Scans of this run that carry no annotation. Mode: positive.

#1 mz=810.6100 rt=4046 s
	184.014, 1000
	537.632, 38
	551.514, 27
	627.621, 83
	669.669, 118
	750.639, 79
	751.577, 476
	752.516, 22
	792.665, 77
	793.746, 82

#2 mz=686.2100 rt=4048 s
	149.047, 458
	150.045, 45
	151.043, 73
	167.057, 184
	221.087, 386
	222.088, 114
	223.080, 113
	225.045, 405
	226.046, 135
	227.042, 112
	239.097, 360
	240.100, 75
	241.095, 128
	281.055, 103
	285.013, 208
	286.012, 83
	287.010, 123
	299.065, 201
	300.066, 79
	301.063, 142
	341.022, 354
	342.022, 164
	343.020, 350
	355.074, 493
	356.075, 293
	357.072, 604
	359.032, 926
	360.033, 452
	361.030, 1000
	400.990, 64
	402.987, 115
	420.998, 105
	429.093, 245
	430.095, 151
	431.092, 429
	477.006, 119

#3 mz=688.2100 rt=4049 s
	149.046, 712
	150.045, 130
	151.043, 263
	167.057, 291
	169.054, 129
	221.087, 252
	222.088, 89
	223.083, 257
	225.045, 440
	226.046, 202
	227.041, 328
	239.097, 247
	240.098, 114
	241.094, 200
	283.053, 113
	285.014, 193
	286.013, 156
	287.010, 364
	288.010, 119
	289.008, 90
	299.064, 123
	301.063, 174
	341.021, 104
	342.021, 106
	343.019, 357
	344.019, 161
	345.020, 114
	357.071, 254
	359.034, 342
	360.031, 306
	361.030, 1000
	362.030, 356
	363.027, 467
	402.989, 119
	404.984, 86
	420.998, 86

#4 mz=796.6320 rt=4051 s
	184.022, 1000
	184.883, 25
	523.513, 44
	537.569, 22
	551.574, 21
	613.668, 64
	615.807, 33
	655.628, 667
	736.694, 32
	737.582, 201
	763.592, 48
	778.688, 41
	779.619, 83

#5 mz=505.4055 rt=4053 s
	109.140, 62
	167.109, 33
	193.150, 57
	219.132, 29
	223.136, 33
	231.252, 58
	253.300, 25
	255.266, 28
	259.305, 35
	263.155, 62
	267.309, 38
	281.141, 71
	299.219, 34
	303.284, 30
	309.305, 58
	321.955, 27
	333.368, 29
	353.784, 32
	361.238, 37
	369.383, 56
	378.281, 49
	415.660, 42
	417.394, 78
	418.268, 25
	445.302, 39
	447.452, 69
	450.131, 57
	455.424, 253
	456.796, 50
	462.307, 26
	463.532, 36
	469.557, 72
	470.450, 38
	487.410, 1000
	488.354, 563
	489.161, 30

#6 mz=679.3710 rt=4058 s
	184.039, 105
	255.196, 91
	283.321, 130
	292.139, 141
	301.026, 88
	310.388, 105
	331.198, 98
	367.408, 159
	393.315, 85
	403.298, 88
	437.521, 516
	438.406, 133
	441.519, 184
	451.441, 102
	465.443, 76
	473.371, 92
	507.596, 151
	511.694, 82
	541.697, 250
	550.668, 142
	556.663, 122
	559.512, 150
	563.219, 75
	566.635, 76
	588.561, 98
	604.723, 65
	605.557, 86
	619.571, 128
	621.641, 98
	623.685, 192
	636.873, 131
	643.732, 151
	647.725, 65
	660.941, 279
	661.643, 1000
	662.627, 698

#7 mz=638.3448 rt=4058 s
	141.054, 23
	191.047, 23
	205.868, 27
	239.054, 31
	283.266, 394
	311.298, 365
	328.819, 22
	358.361, 21
	393.092, 78
	394.096, 67
	469.128, 25
	525.186, 88
	526.187, 256
	556.186, 21
	581.248, 130
	582.252, 1000

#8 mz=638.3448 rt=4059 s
	283.246, 163
	311.299, 194
	465.536, 31
	526.263, 39
	565.693, 100
	579.664, 25
	581.166, 186
	582.265, 1000
	583.299, 42
	593.705, 25
	619.851, 34
	621.315, 535

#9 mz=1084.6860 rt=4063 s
	972.621, 39
	1010.985, 32
	1011.740, 295
	1028.660, 311
	1067.758, 1000

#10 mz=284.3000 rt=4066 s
	83.091, 25
	128.101, 22
	129.165, 34
	149.021, 24
	150.039, 37
	151.174, 25
	156.120, 23
	158.164, 169
	181.227, 28
	185.232, 22
	186.231, 51
	192.189, 23
	196.226, 29
	214.247, 23
	222.974, 43
	228.268, 73
	249.231, 602
	250.037, 26
	266.311, 261
	267.290, 1000
	268.093, 44
	284.301, 630

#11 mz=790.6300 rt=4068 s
	184.022, 1000
	185.038, 280
	186.037, 90
	605.639, 153
	649.573, 62
	663.523, 41
	731.729, 38
	747.685, 35
	772.781, 34

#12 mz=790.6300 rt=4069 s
	184.050, 1000
	185.040, 254
	186.095, 75
	605.703, 138
	649.495, 73
	663.585, 31
	731.642, 33
	747.694, 32
	772.851, 25
	773.776, 24

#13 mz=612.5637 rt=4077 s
	149.046, 23
	264.271, 1000
	355.073, 70
	356.074, 33
	357.072, 95
	443.181, 29
	444.184, 70
	499.245, 195
	500.248, 899
	555.312, 26
	556.312, 259

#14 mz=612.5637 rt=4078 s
	264.270, 300
	313.298, 214
	339.318, 159
	355.157, 67
	356.147, 59
	357.077, 175
	358.179, 36
	451.491, 47
	499.374, 23
	500.369, 82
	555.393, 135
	556.376, 1000
	557.361, 28
	577.562, 192
	594.739, 127
	595.581, 259

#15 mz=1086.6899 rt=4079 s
	957.599, 39
	1012.686, 76
	1013.592, 591
	1030.525, 21
	1068.978, 108
	1069.662, 1000
	1070.590, 40

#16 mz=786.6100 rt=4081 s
	184.001, 1000
	185.022, 20
	645.735, 52
	675.288, 21
	726.480, 25
	727.632, 39
	731.283, 198
	768.768, 38

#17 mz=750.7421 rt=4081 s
	95.086, 63
	104.012, 25
	121.103, 39
	126.123, 23
	128.108, 33
	131.089, 26
	147.120, 23
	176.053, 24
	184.075, 1000
	185.079, 323
	186.079, 245
	188.133, 20
	206.101, 30
	292.305, 46
	361.276, 123
	386.166, 23
	387.294, 195
	390.279, 55
	391.475, 23
	510.445, 27
	516.241, 25
	582.612, 24
	659.910, 28
	736.094, 23

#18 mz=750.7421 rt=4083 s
	184.010, 161
	185.035, 60
	186.013, 46
	361.227, 162
	362.226, 27
	364.211, 680
	365.156, 40
	387.392, 220
	390.246, 1000
	392.356, 43
	423.400, 50
	480.542, 54
	498.324, 53
	565.671, 74
	580.731, 33
	593.662, 28
	597.284, 34
	603.673, 32
	607.652, 39
	608.876, 31
	609.623, 158
	610.228, 28
	623.621, 33
	626.527, 29
	627.585, 287
	638.467, 47
	663.571, 159
	669.828, 39
	680.500, 32
	690.588, 45
	692.469, 26
	705.446, 29
	707.633, 56
	708.443, 30
	732.645, 373
	733.748, 216

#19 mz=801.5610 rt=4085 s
	184.010, 136
	185.012, 33
	203.052, 72
	219.144, 1000
	219.772, 56
	560.162, 46
	616.216, 29
	660.779, 37
	728.278, 103
	782.984, 58
	783.911, 128
	784.644, 238

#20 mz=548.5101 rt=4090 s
	247.247, 29
	265.225, 67
	281.296, 110
	282.291, 844
	283.296, 35
	284.276, 496
	285.105, 21
	310.363, 149
	312.106, 20
	419.464, 66
	464.518, 24
	474.087, 71
	475.382, 1000
	478.689, 32
	503.500, 21
	530.571, 418
	531.565, 330

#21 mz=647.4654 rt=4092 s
	287.247, 21
	288.294, 27
	347.182, 69
	385.227, 122
	441.328, 1000
	442.306, 234
	591.423, 300
	592.418, 106
	628.727, 31
	629.716, 94
	630.731, 36

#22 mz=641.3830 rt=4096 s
	195.087, 467
	227.161, 80
	255.299, 102
	269.209, 224
	270.255, 81
	283.337, 475
	284.285, 146
	285.224, 53
	297.296, 271
	298.214, 93
	311.302, 56
	347.299, 53
	353.381, 59
	355.392, 50
	357.317, 76
	358.299, 81
	384.426, 404
	385.390, 126
	412.435, 373
	413.377, 128
	437.408, 67
	452.891, 67
	466.422, 75
	494.460, 96
	522.655, 244
	529.521, 84
	578.684, 82
	583.381, 176
	585.352, 166
	596.647, 90
	605.559, 58
	606.577, 65
	613.825, 57
	622.730, 187
	623.750, 562
	624.683, 1000

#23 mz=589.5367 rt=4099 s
	95.009, 70
	95.086, 124
	97.102, 152
	109.102, 93
	123.118, 69
	263.240, 864
	303.349, 62
	304.185, 76
	305.298, 278
	306.283, 812
	307.315, 105
	308.298, 418
	309.329, 280
	310.313, 1000
	323.309, 542
	325.327, 170
	327.341, 599
	334.312, 89
	339.983, 68
	375.279, 69
	439.246, 71
	441.380, 90
	489.220, 64
	522.822, 86

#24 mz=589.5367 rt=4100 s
	177.114, 33
	233.204, 41
	234.195, 35
	263.262, 93
	277.283, 34
	299.299, 46
	305.253, 946
	306.327, 187
	308.304, 65
	309.304, 931
	310.367, 221
	323.300, 486
	325.307, 155
	329.144, 38
	333.406, 59
	339.226, 87
	351.423, 47
	395.437, 51
	459.373, 33
	460.397, 138
	463.479, 39
	474.280, 33
	491.499, 33
	503.705, 36
	528.633, 40
	529.476, 145
	530.835, 54
	531.515, 116
	533.661, 76
	539.555, 63
	543.813, 45
	553.597, 81
	557.466, 56
	559.784, 55
	571.489, 1000
	572.679, 261

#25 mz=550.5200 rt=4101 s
	247.181, 27
	265.183, 33
	270.240, 33
	283.275, 39
	284.332, 183
	295.213, 30
	313.225, 26
	314.340, 27
	420.369, 21
	421.414, 49
	442.474, 80
	459.424, 36
	460.466, 161
	475.434, 45
	476.469, 288
	477.416, 850
	478.486, 1000
	479.310, 42
	490.569, 28
	491.508, 21
	492.455, 29
	494.478, 20
	496.559, 104
	532.498, 310
	533.511, 294

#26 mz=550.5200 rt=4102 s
	256.323, 21
	270.250, 29
	283.278, 49
	284.325, 167
	285.257, 22
	294.336, 50
	313.376, 29
	314.315, 26
	420.467, 27
	442.485, 45
	450.782, 32
	460.481, 212
	476.335, 398
	477.435, 1000
	478.480, 969
	496.568, 50
	500.734, 20
	514.608, 27
	532.579, 351
	533.465, 273

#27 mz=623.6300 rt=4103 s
	216.170, 22
	241.245, 26
	243.176, 23
	271.265, 44
	272.210, 75
	273.214, 50
	335.222, 56
	336.210, 83
	337.221, 76
	353.201, 20
	361.113, 121
	417.154, 966
	418.218, 32
	433.318, 21
	434.290, 42
	435.212, 57
	454.049, 45
	510.357, 129
	511.276, 297
	565.535, 174
	566.337, 216
	567.306, 1000
	568.223, 26
	605.503, 83

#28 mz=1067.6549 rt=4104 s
	787.339, 53
	843.403, 375
	899.466, 639
	955.530, 1000
	956.529, 33
	1011.592, 317
	1067.662, 31

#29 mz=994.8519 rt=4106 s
	311.353, 165
	339.260, 487
	417.205, 203
	423.454, 239
	465.536, 269
	469.441, 249
	494.548, 360
	506.347, 222
	507.681, 231
	511.501, 355
	532.605, 213
	535.418, 254
	539.578, 402
	543.599, 248
	549.984, 466
	553.561, 395
	562.426, 184
	609.355, 370
	632.711, 241
	635.386, 203
	653.570, 178
	710.581, 190
	721.630, 210
	735.615, 338
	743.263, 282
	777.744, 398
	819.788, 307
	913.863, 192
	917.939, 449
	931.864, 297
	934.656, 343
	958.802, 367
	959.828, 927
	962.533, 203
	977.063, 1000
	978.167, 644

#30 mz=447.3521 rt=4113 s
	85.108, 259
	99.127, 200
	141.048, 720
	149.014, 67
	287.706, 27
	289.087, 1000
	307.159, 325
	429.450, 24

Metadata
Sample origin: Mus musculus
Mass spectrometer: LTQ Orbitrap Velos
Study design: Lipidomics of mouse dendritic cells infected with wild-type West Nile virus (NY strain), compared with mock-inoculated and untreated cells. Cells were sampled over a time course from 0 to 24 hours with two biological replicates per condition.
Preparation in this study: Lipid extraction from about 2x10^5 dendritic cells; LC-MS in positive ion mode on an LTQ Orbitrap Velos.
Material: dendritic cells
Time: 12 h
Method: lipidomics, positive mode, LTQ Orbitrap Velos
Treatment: West Nile virus wild type (WNV-NY)
Dataset: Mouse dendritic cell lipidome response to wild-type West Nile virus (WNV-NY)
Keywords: omics, proteomics, West Nile virus
